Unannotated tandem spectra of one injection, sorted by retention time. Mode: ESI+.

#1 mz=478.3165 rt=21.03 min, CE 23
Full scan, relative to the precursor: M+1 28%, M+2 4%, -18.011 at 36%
mass/charge & rel. int. \\
50.989 & 87 \\
66.059 & 81 \\
96.918 & 90 \\
102.913 & 80 \\
141.056 & 79 \\
184.186 & 78 \\
196.862 & 77 \\
202.051 & 100 \\
283.729 & 84 \\
285.352 & 79 \\
289.736 & 82 \\
442.271 & 83 \\

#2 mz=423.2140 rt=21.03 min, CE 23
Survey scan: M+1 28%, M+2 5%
mass/charge & rel. int. \\
110.017 & 1 \\
147.992 & 1 \\
251.009 & 1 \\
363.789 & 2 \\
423.214 & 100 \\

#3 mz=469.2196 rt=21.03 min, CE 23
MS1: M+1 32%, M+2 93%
mass/charge & rel. int. \\
88.902 & 2 \\
158.090 & 2 \\
225.851 & 2 \\
262.865 & 3 \\
269.935 & 3 \\
469.219 & 100 \\

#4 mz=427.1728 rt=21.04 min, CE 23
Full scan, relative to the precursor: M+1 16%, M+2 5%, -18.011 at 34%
mass/charge & rel. int. \\
55.054 & 1 \\
90.977 & 2 \\
106.988 & 1 \\
290.081 & 1 \\
408.658 & 1 \\
427.172 & 100 \\

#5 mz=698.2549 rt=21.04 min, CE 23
mass/charge & rel. int. \\
102.128 & 100 \\
106.891 & 15 \\
109.852 & 15 \\
221.084 & 23 \\
239.094 & 39 \\
257.000 & 18 \\
295.102 & 46 \\
319.968 & 18 \\
327.125 & 21 \\
342.783 & 18 \\
358.354 & 18 \\
369.122 & 18 \\
481.424 & 21 \\
509.453 & 41 \\
537.487 & 25 \\
683.306 & 18 \\

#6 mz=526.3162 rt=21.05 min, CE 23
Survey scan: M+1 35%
mass/charge & rel. int. \\
89.060 & 15 \\
107.967 & 18 \\
243.234 & 15 \\
327.202 & 46 \\
441.225 & 100 \\

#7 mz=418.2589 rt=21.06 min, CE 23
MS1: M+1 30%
mass/charge & rel. int. \\
65.948 & 79 \\
77.891 & 93 \\
81.918 & 97 \\
95.963 & 74 \\
117.963 & 83 \\
260.901 & 100 \\
268.923 & 89 \\
418.258 & 92 \\

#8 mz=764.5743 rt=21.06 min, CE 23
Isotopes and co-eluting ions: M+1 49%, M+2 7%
mass/charge & rel. int. \\
80.081 & 4 \\
90.053 & 4 \\
102.128 & 100 \\
115.887 & 4 \\
136.017 & 4 \\
179.182 & 3 \\
607.391 & 12 \\
663.454 & 24 \\
737.343 & 5 \\

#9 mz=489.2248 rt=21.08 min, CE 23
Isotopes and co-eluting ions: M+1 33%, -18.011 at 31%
mass/charge & rel. int. \\
53.899 & 1 \\
96.937 & 1 \\
111.126 & 1 \\
239.802 & 1 \\
341.809 & 1 \\
352.266 & 1 \\
377.187 & 2 \\
400.987 & 1 \\
433.247 & 1 \\
470.967 & 1 \\
489.224 & 100 \\

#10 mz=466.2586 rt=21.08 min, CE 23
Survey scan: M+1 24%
mass/charge & rel. int. \\
94.859 & 100 \\
152.144 & 79 \\
270.172 & 95 \\
335.857 & 88 \\
423.810 & 86 \\

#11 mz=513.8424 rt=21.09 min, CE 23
mass/charge & rel. int. \\
118.978 & 46 \\
158.960 & 53 \\
179.032 & 50 \\
213.818 & 56 \\
250.070 & 53 \\
272.305 & 57 \\
485.693 & 55 \\
497.370 & 100 \\

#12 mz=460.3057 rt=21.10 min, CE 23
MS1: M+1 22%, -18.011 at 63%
mass/charge & rel. int. \\
51.051 & 100 \\
123.116 & 88 \\
130.846 & 85 \\
320.898 & 94 \\
341.170 & 92 \\

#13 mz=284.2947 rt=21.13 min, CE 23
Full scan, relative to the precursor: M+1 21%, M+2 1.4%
mass/charge & rel. int. \\
284.295 & 100 \\

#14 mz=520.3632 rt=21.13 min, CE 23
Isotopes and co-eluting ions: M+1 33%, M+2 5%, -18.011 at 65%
mass/charge & rel. int. \\
90.948 & 92 \\
90.976 & 95 \\
137.137 & 83 \\
240.217 & 100 \\
255.055 & 79 \\
266.900 & 87 \\
338.776 & 81 \\

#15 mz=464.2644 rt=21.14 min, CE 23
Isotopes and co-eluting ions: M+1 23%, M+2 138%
mass/charge & rel. int. \\
69.934 & 97 \\
120.152 & 89 \\
160.175 & 84 \\
196.002 & 77 \\
232.229 & 100 \\
246.986 & 97 \\
325.110 & 84 \\
395.408 & 92 \\

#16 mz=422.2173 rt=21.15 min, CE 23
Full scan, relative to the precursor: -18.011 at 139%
mass/charge & rel. int. \\
109.015 & 39 \\
134.015 & 39 \\
195.880 & 34 \\
363.791 & 100 \\

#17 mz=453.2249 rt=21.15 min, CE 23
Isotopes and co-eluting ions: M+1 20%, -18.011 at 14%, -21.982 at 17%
mass/charge & rel. int. \\
57.070 & 4 \\
81.070 & 6 \\
95.086 & 5 \\
109.085 & 3 \\
155.143 & 6 \\
168.096 & 3 \\
200.094 & 3 \\
363.789 & 4 \\
374.959 & 3 \\
453.224 & 100 \\

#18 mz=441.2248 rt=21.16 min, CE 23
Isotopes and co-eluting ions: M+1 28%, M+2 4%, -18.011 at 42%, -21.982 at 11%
mass/charge & rel. int. \\
441.191 & 5 \\
441.225 & 100 \\
441.298 & 7 \\

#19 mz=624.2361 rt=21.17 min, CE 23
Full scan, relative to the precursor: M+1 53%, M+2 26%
mass/charge & rel. int. \\
77.095 & 100 \\
405.424 & 73 \\
518.252 & 78 \\
549.904 & 88 \\
589.767 & 73 \\

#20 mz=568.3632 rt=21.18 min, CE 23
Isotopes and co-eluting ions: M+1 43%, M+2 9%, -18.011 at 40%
mass/charge & rel. int. \\
195.183 & 35 \\
237.146 & 46 \\
238.880 & 36 \\
428.271 & 42 \\
483.272 & 100 \\

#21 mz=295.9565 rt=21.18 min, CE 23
mass/charge & rel. int. \\
54.897 & 57 \\
90.977 & 100 \\
101.036 & 75 \\
112.990 & 58 \\
130.139 & 61 \\
160.052 & 63 \\
238.253 & 54 \\

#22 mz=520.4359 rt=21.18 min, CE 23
mass/charge & rel. int. \\
91.055 & 79 \\
100.055 & 77 \\
175.824 & 86 \\
247.088 & 100 \\
299.062 & 89 \\
311.122 & 76 \\

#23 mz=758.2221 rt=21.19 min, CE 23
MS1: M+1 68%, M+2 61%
mass/charge & rel. int. \\
134.840 & 4 \\
149.045 & 7 \\
167.056 & 12 \\
221.084 & 15 \\
225.043 & 11 \\
235.166 & 3 \\
239.095 & 21 \\
281.051 & 36 \\
295.104 & 7 \\
299.061 & 100 \\
303.215 & 3 \\
341.018 & 12 \\
355.070 & 48 \\
359.028 & 32 \\
369.122 & 4 \\
415.036 & 49 \\
415.069 & 4 \\
425.734 & 3 \\
429.089 & 56 \\
503.107 & 59 \\
676.173 & 3 \\
758.219 & 6 \\

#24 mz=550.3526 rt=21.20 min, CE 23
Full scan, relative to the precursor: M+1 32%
mass/charge & rel. int. \\
63.063 & 88 \\
279.825 & 98 \\
323.757 & 85 \\
343.375 & 100 \\
392.724 & 95 \\
428.805 & 97 \\

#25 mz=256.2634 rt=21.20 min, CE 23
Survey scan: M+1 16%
mass/charge & rel. int. \\
256.186 & 1 \\
256.263 & 100 \\

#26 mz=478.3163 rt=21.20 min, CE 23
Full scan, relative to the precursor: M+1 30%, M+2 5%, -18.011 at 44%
mass/charge & rel. int. \\
89.016 & 85 \\
96.993 & 81 \\
143.046 & 77 \\
244.780 & 100 \\
256.727 & 87 \\
280.915 & 78 \\

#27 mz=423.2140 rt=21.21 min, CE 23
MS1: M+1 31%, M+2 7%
mass/charge & rel. int. \\
55.010 & 1 \\
89.060 & 3 \\
113.046 & 1 \\
133.086 & 1 \\
139.018 & 1 \\
213.233 & 1 \\
344.201 & 1 \\
363.790 & 2 \\
381.800 & 2 \\
423.214 & 100 \\

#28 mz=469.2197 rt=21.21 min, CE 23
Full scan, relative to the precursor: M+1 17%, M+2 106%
mass/charge & rel. int. \\
64.949 & 3 \\
85.008 & 3 \\
97.965 & 3 \\
136.009 & 3 \\
138.074 & 3 \\
189.183 & 3 \\
322.826 & 3 \\
469.219 & 100 \\

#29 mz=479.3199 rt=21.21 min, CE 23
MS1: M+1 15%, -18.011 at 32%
mass/charge & rel. int. \\
94.013 & 82 \\
129.174 & 91 \\
203.937 & 73 \\
203.952 & 89 \\
237.283 & 87 \\
360.808 & 100 \\
402.872 & 87 \\
426.100 & 93 \\

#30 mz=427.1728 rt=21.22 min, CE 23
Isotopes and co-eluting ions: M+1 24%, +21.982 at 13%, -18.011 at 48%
mass/charge & rel. int. \\
80.071 & 1 \\
85.055 & 1 \\
90.977 & 2 \\
129.119 & 1 \\
132.944 & 1 \\
292.277 & 1 \\
361.283 & 1 \\
427.173 & 100 \\

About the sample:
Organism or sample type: Homo sapiens
MS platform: Thermo Orbitrap Exploris 240
Strain: HFF-hTERT fibroblasts
Time: 24 hours post infection
Material: cultured fibroblast cells
Treatment: mock infection
This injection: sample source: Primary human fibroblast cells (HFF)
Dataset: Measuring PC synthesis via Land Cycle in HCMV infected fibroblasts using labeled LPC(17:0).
